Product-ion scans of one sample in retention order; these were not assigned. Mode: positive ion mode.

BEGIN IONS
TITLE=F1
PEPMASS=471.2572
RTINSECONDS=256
137.0959 216
145.0988 297
176.0896 203
176.1107 199
187.1009 395
191.1061 203
261.1082 999
334.1989 196
417.2152 348
469.2729 250
END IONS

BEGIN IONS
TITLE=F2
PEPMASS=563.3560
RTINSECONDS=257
105.0651 146
252.1206 139
323.1834 194
337.2019 126
363.2131 120
447.2738 123
465.2874 138
506.2936 120
561.3365 373
563.3521 999
END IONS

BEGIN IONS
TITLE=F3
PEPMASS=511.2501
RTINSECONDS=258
147.1167 196
148.0806 176
149.0923 181
261.1105 199
361.1945 227
405.9583 202
435.2721 207
509.2357 230
509.3067 325
511.2468 999
END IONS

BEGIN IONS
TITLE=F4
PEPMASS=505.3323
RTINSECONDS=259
131.0508 91
233.1056 71
267.1576 141
269.1648 78
294.2058 108
305.1682 90
389.2096 72
487.2963 71
503.3012 102
505.3318 999
END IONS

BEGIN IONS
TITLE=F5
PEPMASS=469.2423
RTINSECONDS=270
103.0511 157
107.0497 248
159.0977 155
163.1132 185
193.0569 163
267.1101 157
268.1216 171
281.1407 295
467.2622 312
469.2397 999
END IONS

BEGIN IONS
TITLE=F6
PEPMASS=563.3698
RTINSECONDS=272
249.1453 89
253.2459 85
335.1841 110
337.0999 110
363.2065 94
447.2684 119
505.3141 89
547.3448 87
561.3378 329
563.3637 999
END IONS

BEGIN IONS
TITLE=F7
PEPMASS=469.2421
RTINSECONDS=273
105.0834 140
108.0619 140
125.1048 140
135.0816 148
137.0517 140
166.0745 140
317.6756 161
401.6551 148
467.2650 156
469.2412 999
END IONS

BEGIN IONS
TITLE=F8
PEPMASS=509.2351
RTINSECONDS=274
119.0854 238
123.0766 255
151.1160 312
164.9642 224
171.1144 255
245.1472 272
261.1202 258
506.3124 380
507.2832 471
509.2374 999
END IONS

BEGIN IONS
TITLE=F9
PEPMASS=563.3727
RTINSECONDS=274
211.1063 76
251.1311 79
309.1640 61
321.1966 70
363.2195 72
447.2696 138
449.2869 115
462.2843 84
561.3386 238
563.3657 999
END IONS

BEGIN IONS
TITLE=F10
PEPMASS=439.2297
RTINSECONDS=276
107.0834 97
155.0176 108
187.0608 97
211.0944 129
245.1411 130
267.1231 97
436.2713 201
437.2759 99
437.3280 112
439.2309 999
END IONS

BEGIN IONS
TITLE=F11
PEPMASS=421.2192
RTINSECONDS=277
159.1196 139
167.0837 167
233.1133 172
241.0792 128
293.1732 174
303.1572 169
361.2392 156
361.2456 130
419.2387 999
421.2159 295
END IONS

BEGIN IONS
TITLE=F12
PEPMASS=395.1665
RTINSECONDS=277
118.9241 122
133.0998 183
135.1146 214
163.1114 124
165.1275 142
205.0567 122
209.1175 276
393.2165 239
393.2579 317
395.1624 999
END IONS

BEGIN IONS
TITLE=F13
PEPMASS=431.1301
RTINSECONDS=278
105.0669 326
179.0945 227
185.1158 231
190.0891 231
229.1300 227
333.1893 264
359.1890 248
377.1060 235
429.2743 260
431.1297 999
END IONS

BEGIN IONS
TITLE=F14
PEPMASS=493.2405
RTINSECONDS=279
105.0689 147
151.0732 161
191.1056 161
245.1407 180
249.1082 529
250.1099 156
267.1214 161
305.1320 597
491.2885 449
493.2385 999
END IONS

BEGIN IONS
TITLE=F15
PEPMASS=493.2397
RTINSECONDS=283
107.0814 81
183.1491 63
191.1107 72
223.1300 63
249.1047 71
251.1222 74
277.1445 65
475.2714 63
491.2938 114
493.2388 999
END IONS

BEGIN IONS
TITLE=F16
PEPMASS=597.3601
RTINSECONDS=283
211.0893 97
226.1104 87
261.1481 106
316.1903 88
353.2256 217
379.2077 135
409.2541 249
420.2445 87
595.3367 192
597.3600 999
END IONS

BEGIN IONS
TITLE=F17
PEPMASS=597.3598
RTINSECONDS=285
119.0557 141
212.0841 127
353.2356 167
361.1870 103
379.2008 178
409.2587 281
594.3094 124
594.3579 178
595.3483 355
597.3568 999
END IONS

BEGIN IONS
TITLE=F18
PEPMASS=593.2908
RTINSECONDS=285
125.0960 804
211.0689 784
225.0883 999
353.2250 818
377.1904 630
379.2065 718
419.2362 697
547.3474 697
590.2389 650
591.3233 865
END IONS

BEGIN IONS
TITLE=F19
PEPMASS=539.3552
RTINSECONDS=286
125.0992 532
151.1136 729
158.1095 722
159.1075 554
184.0724 838
227.1269 999
228.1311 743
245.1387 788
537.2854 795
537.3457 992
END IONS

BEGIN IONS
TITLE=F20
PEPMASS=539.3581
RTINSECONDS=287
111.0817 729
119.0849 879
152.0341 594
171.1010 661
227.1282 999
245.1423 541
251.1553 594
278.2215 864
485.3112 541
537.3319 871
END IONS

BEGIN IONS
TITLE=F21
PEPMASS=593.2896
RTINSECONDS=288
236.0855 695
237.0920 999
281.1224 807
307.1427 675
308.1393 973
423.1972 807
557.2746 748
573.3446 735
591.3419 900
593.2921 933
END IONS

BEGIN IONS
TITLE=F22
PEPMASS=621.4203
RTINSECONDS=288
105.0692 261
293.1294 463
334.1956 296
335.1793 328
335.2138 441
363.2088 337
393.2186 350
503.2972 309
618.3588 261
619.3782 999
END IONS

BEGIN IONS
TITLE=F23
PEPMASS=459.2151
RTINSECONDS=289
155.0851 190
177.0566 171
181.1709 157
230.2456 999
231.2445 299
261.1155 160
265.0864 223
399.2512 190
428.1892 176
431.2349 231
END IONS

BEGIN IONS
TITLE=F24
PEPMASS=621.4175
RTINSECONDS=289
109.0293 166
179.1150 173
274.1924 156
333.2133 192
335.2188 156
347.1800 123
437.2091 154
563.3590 156
619.3782 263
621.4135 999
END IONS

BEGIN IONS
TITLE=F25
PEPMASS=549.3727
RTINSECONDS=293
93.0686 51
125.0959 72
193.1227 63
249.1456 54
279.1578 47
431.2755 53
433.2871 97
546.3422 58
547.3632 306
549.3768 999
END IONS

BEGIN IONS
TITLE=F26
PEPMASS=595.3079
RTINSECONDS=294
107.0484 363
197.1001 277
209.0752 333
220.0872 274
279.1419 307
351.2113 227
377.1986 291
435.2059 249
593.3377 779
595.3167 999
END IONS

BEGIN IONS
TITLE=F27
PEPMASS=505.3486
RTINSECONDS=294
145.0978 174
195.1055 172
265.1737 208
267.1703 216
319.1843 226
335.1740 174
421.2446 216
502.3311 205
503.3280 999
505.3463 968
END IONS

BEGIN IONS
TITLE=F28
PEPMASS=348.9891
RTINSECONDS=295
121.0437 193
125.0492 219
139.0153 260
198.2407 223
223.1714 208
254.9987 208
272.9824 301
275.1749 197
347.1840 999
348.9893 201
END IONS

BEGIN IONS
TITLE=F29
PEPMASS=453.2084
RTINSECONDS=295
146.0743 70
185.0810 68
194.1354 72
204.9773 75
210.1844 107
229.1495 109
251.1192 69
335.1892 72
451.2747 121
453.2087 999
END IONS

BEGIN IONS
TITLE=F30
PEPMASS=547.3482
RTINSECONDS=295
171.0999 138
193.1186 123
194.1226 119
217.1448 136
227.1260 136
431.2739 135
447.2637 122
529.3472 120
545.3446 419
547.3540 999
END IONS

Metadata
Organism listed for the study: Homo sapiens
MS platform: maXis
Study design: Swab samples were collected from a laptop surface and analysed by LC-MS/MS to profile surface chemistry.
Preparation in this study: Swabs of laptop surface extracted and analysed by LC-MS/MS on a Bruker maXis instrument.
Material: laptop surface swab
Setting: laptop surface
Title: laptop v3
Tags: Laptop
